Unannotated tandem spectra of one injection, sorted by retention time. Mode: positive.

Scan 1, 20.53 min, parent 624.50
strong (>30%): 610.184 611.178 615.439 355.069 621.398 600.476 612.186 617.426 619.399
medium (5-30%): 614.479 616.441 619.475 613.419 601.470

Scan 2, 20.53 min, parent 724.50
strong (>30%): 714.540 715.533 713.510 711.486 425.214
medium (5-30%): 441.192 184.075 702.557 701.566 712.485 703.563 722.532 701.385 705.542

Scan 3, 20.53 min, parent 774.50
strong (>30%): 758.230 760.214 767.515 758.543 184.072 425.221 441.185 766.538 284.333 759.213 760.377 298.342 753.456 759.366

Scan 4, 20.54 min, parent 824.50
strong (>30%): 441.187 425.213
medium (5-30%): 442.191 811.511 426.216 443.186 815.623 816.601 813.520 184.075 817.632 818.610 403.232 812.515

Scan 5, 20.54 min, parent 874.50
strong (>30%): 855.550 603.537 856.560 599.500 858.573 627.539 863.569 871.587 859.538 867.508 861.484 487.334 870.606 858.461

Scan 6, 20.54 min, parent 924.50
strong (>30%): 527.185 528.188
medium (5-30%): 627.543 529.185 908.267 907.257 917.595 489.231 625.527 628.563 910.265 887.558 906.245 909.544

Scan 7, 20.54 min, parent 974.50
strong (>30%): 489.225 960.172 959.624 965.476 952.620 958.770 966.710 490.236 951.600 525.311 696.359 955.498 425.210 713.506

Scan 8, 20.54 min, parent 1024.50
strong (>30%): 527.181 1010.548 1006.764 1019.622 528.192
medium (5-30%): 1005.655 1013.621 1008.750 1004.671 1012.660 1002.614 1003.647 1017.643 1009.701

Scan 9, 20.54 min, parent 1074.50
strong (>30%): 1068.608 1068.669 1061.604 1067.633 1055.643 1066.545 547.304 1052.681 1012.593 1064.372 1056.180 1035.964 1066.001 1072.540

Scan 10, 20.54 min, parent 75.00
strong (>30%): 59.049
medium (5-30%): 53.002 61.030 69.044 60.048 70.064 65.039 53.040 60.080
weak (<5%): 72.082

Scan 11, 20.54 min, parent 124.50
strong (>30%): 59.050 118.087 58.065 73.066 65.038 121.029
medium (5-30%): 122.099 77.037 72.082 107.072 91.055 108.082 114.092 119.090

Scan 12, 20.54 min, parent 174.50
strong (>30%): 158.155 149.024
medium (5-30%): 135.108 135.045 107.051 73.064 163.040 117.065 149.114 158.096 162.118 121.027 102.090 91.053

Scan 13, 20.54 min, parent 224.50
strong (>30%): 205.158 149.022 220.180 159.064
medium (5-30%): 219.178 121.029 91.056 206.166 207.171 158.028 105.067 177.055 161.132 217.104

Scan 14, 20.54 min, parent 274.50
strong (>30%): 149.022
medium (5-30%): 150.025 205.086 219.210 269.247 256.298 237.222 270.274
weak (<5%): 57.070 135.117

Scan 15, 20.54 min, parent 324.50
strong (>30%): 269.248 304.298 319.299 237.222 147.080 219.208 129.017 317.118 309.243
medium (5-30%): 263.245 301.143 301.287 133.102 270.253

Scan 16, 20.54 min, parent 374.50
strong (>30%): 149.025 360.364 185.083 129.019 355.078
medium (5-30%): 357.279 333.287 363.305 371.252 367.248 355.283 129.056 105.070 341.272

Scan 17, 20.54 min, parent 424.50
strong (>30%): 185.081 129.018 259.155 157.013 329.162 139.003 273.099 217.036
medium (5-30%): 403.236 361.226 186.085 213.077 389.342 415.247

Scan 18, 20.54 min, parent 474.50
strong (>30%): 105.069 451.362 468.385 465.356 467.372 429.335 449.359 431.349 281.246 447.346 415.337 433.354 341.017 403.354

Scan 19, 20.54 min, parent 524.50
strong (>30%): 489.226 490.229 507.359 105.068 505.330 503.318 249.112 512.415
medium (5-30%): 369.170 508.369 495.385 501.391 281.050 504.319

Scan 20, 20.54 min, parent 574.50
strong (>30%): 559.471 556.439 550.625 557.361 279.231 557.452 561.486 560.474 539.413
medium (5-30%): 564.398 569.431 571.351 559.371 551.633

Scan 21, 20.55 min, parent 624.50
strong (>30%): 610.187 355.070 615.443 621.399 611.186 617.458 612.185 619.486 600.465 609.453 619.409 613.191
medium (5-30%): 604.441 613.426

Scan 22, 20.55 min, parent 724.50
strong (>30%): 714.537 715.537 713.498 711.489
medium (5-30%): 184.072 702.541 716.542 712.486 722.524 701.561 703.581 718.526 701.392 715.334

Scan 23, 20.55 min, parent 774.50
strong (>30%): 759.226 758.224 184.072 767.486 425.220 759.363 769.487 759.557 284.332 298.345 766.519 441.188 755.477 754.493

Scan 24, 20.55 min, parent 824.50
strong (>30%): 441.191 425.218
medium (5-30%): 442.193 811.536 184.074 426.222 808.572 443.194 812.534 802.595 816.592 820.532 810.577 821.550

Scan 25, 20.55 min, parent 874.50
strong (>30%): 603.541 857.538 600.503 599.507 858.672 855.513 855.574 627.541 425.218 864.577 441.193 870.507 867.533 859.507

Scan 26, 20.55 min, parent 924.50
strong (>30%): 527.187 627.541
medium (5-30%): 922.011 921.552 900.578 528.196 907.272 922.636 529.193 913.533 503.332 912.566 910.603 628.527

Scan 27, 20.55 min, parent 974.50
strong (>30%): 489.222 957.096 506.251 966.696 955.534 964.148 967.660 969.153 956.657 951.797 972.143 972.548 963.601 958.171

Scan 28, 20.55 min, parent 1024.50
strong (>30%): 527.178 1016.680 1007.631 528.182
medium (5-30%): 560.363 1018.155 1015.417 1002.553 1006.558 1001.640 1004.647 562.334 1013.447 1003.433

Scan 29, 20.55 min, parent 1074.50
strong (>30%): 1068.630 1052.869 1056.731 942.163 1065.511 1058.655 1063.625 1069.636 1067.641 1067.713 1065.665 1051.440 1050.602 1068.697

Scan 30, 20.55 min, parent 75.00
strong (>30%): 59.048
medium (5-30%): 53.002 69.044 61.026 70.064 60.048 53.036 72.044 51.020
weak (<5%): 65.037 58.065

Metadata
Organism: Homo sapiens
MS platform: TripleTOF 5600+
Study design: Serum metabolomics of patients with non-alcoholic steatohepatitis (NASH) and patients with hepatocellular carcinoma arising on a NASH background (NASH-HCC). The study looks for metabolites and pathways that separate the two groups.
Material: serum
Method: SWATH positive mode
Clinical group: NASH with hepatocellular carcinoma
Dataset: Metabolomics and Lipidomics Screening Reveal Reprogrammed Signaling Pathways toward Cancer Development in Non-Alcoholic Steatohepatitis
